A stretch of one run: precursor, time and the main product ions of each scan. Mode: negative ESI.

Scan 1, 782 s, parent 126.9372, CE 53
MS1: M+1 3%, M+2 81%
mz, abundance %
70.030, 16.4
75.400, 15.6
82.946, 100.0
91.992, 32.7
99.289, 18.3
105.372, 20.7

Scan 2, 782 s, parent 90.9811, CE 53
mz, abundance %
55.382, 78.7
57.783, 85.9
60.106, 91.9
68.129, 96.2
69.663, 100.0

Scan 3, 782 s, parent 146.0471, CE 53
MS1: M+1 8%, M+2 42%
mz, abundance %
55.930, 42.1
61.988, 45.8
102.057, 100.0
113.902, 51.4

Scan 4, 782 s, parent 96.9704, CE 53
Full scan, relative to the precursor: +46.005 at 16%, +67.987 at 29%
mz, abundance %
55.084, 2.9
78.960, 100.0
79.958, 8.5
91.992, 7.1
96.971, 11.1

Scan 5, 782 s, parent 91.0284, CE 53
mz, abundance %
51.186, 100.0
52.739, 75.4
54.507, 75.0
55.540, 86.1
62.646, 87.5
86.709, 89.1

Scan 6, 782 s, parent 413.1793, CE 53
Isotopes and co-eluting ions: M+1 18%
mz, abundance %
79.069, 34.8
91.989, 100.0
95.105, 33.9
355.019, 43.1
382.407, 41.9

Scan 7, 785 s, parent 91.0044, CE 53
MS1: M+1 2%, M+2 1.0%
mz, abundance %
50.300, 86.7
51.151, 76.8
53.674, 79.6
54.530, 83.5
59.221, 100.0
86.717, 88.3

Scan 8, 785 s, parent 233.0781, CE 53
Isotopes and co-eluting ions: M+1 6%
mz, abundance %
78.959, 100.0
103.023, 62.5
113.985, 65.6
233.077, 82.0

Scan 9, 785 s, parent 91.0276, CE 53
mz, abundance %
56.669, 96.5
62.109, 100.0
63.228, 96.5
64.881, 95.1
67.214, 98.8

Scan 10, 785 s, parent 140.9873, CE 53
mz, abundance %
54.332, 60.2
56.524, 67.3
91.990, 100.0

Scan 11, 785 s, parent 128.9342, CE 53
mz, abundance %
50.374, 16.6
53.761, 18.6
72.281, 20.9
74.802, 22.4
77.374, 19.8
84.944, 100.0
102.174, 25.3
119.506, 23.6

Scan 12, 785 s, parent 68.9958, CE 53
mz, abundance %
50.091, 92.8
58.064, 100.0

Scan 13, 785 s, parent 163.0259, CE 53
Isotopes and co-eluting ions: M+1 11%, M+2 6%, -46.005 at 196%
mz, abundance %
53.934, 33.6
54.522, 36.0
83.254, 49.8
91.992, 100.0
104.668, 39.8

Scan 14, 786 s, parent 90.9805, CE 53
mz, abundance %
51.981, 99.8
59.209, 94.8
65.741, 94.4
75.890, 93.7
79.496, 93.8
80.005, 100.0

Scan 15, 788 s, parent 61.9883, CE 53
mz, abundance %
61.988, 100.0

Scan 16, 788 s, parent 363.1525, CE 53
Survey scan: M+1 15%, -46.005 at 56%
mz, abundance %
73.041, 96.2
87.057, 100.0
94.053, 66.1
132.912, 74.3
156.164, 80.9
230.875, 85.4
279.070, 80.3
331.909, 90.7

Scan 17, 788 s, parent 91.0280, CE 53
mz, abundance %
51.742, 100.0
52.592, 79.2
82.140, 98.3
86.134, 98.3

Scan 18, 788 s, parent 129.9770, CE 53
mz, abundance %
51.558, 8.8
52.162, 10.2
54.455, 11.1
61.503, 9.6
61.988, 100.0
74.556, 12.4
88.041, 16.5
118.998, 10.1

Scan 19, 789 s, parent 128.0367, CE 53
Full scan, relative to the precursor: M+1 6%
mz, abundance %
50.945, 35.0
54.931, 36.5
76.033, 40.0
84.944, 100.0

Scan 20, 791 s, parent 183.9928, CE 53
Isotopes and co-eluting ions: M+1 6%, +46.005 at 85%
mz, abundance %
68.996, 100.0
70.000, 71.5
91.991, 24.4
112.988, 18.8
113.991, 24.0
121.964, 15.4
153.174, 17.9
171.936, 18.9
174.949, 20.1

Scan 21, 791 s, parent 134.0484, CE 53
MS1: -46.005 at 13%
mz, abundance %
72.018, 22.4
72.079, 21.7
84.114, 18.1
107.038, 34.5
119.878, 19.3
134.049, 100.0

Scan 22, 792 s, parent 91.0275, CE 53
mz, abundance %
51.890, 87.2
65.038, 95.8
66.257, 97.3
66.687, 100.0
78.550, 85.2
79.243, 90.5

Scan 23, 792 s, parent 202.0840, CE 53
mz, abundance %
62.751, 62.8
86.679, 62.4
91.989, 100.0
91.994, 80.2
117.576, 56.5
128.232, 60.1
137.219, 58.1

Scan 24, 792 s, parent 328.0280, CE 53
mz, abundance %
50.963, 26.0
71.072, 26.1
91.990, 100.0
269.273, 32.0

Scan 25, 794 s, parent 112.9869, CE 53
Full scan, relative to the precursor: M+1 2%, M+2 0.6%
mz, abundance %
68.996, 100.0
112.987, 2.4

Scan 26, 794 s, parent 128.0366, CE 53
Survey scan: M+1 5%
mz, abundance %
54.178, 5.2
57.928, 5.6
60.735, 5.1
83.094, 5.2
128.037, 100.0

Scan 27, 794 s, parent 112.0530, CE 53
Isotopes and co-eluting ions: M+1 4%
mz, abundance %
85.005, 2.8
91.988, 3.0
91.993, 5.8
112.053, 100.0

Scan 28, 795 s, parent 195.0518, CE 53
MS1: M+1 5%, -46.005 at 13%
mz, abundance %
52.001, 21.3
59.014, 33.0
75.009, 100.0
91.988, 35.5
195.052, 80.5

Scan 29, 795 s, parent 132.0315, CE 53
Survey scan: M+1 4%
mz, abundance %
60.083, 42.5
66.961, 38.3
77.927, 38.9
88.041, 65.6
91.990, 100.0

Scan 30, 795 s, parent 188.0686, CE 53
mz, abundance %
55.563, 44.0
72.132, 44.0
74.025, 51.1
74.604, 44.3
91.992, 100.0
177.943, 47.2

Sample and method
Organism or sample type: Mus musculus
MS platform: Thermo Q Exactive Orbitrap
Sample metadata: treatment: intracerebroventricular leptin; dose: 3 µg per mouse; material: duodenum intestinal content; time: 4 h after injection; treatment group: Leptin; chromatography: HILIC; Merck SeQuant ZIC-HILIC (150 x 2.1 mm, 5 µm)
Title: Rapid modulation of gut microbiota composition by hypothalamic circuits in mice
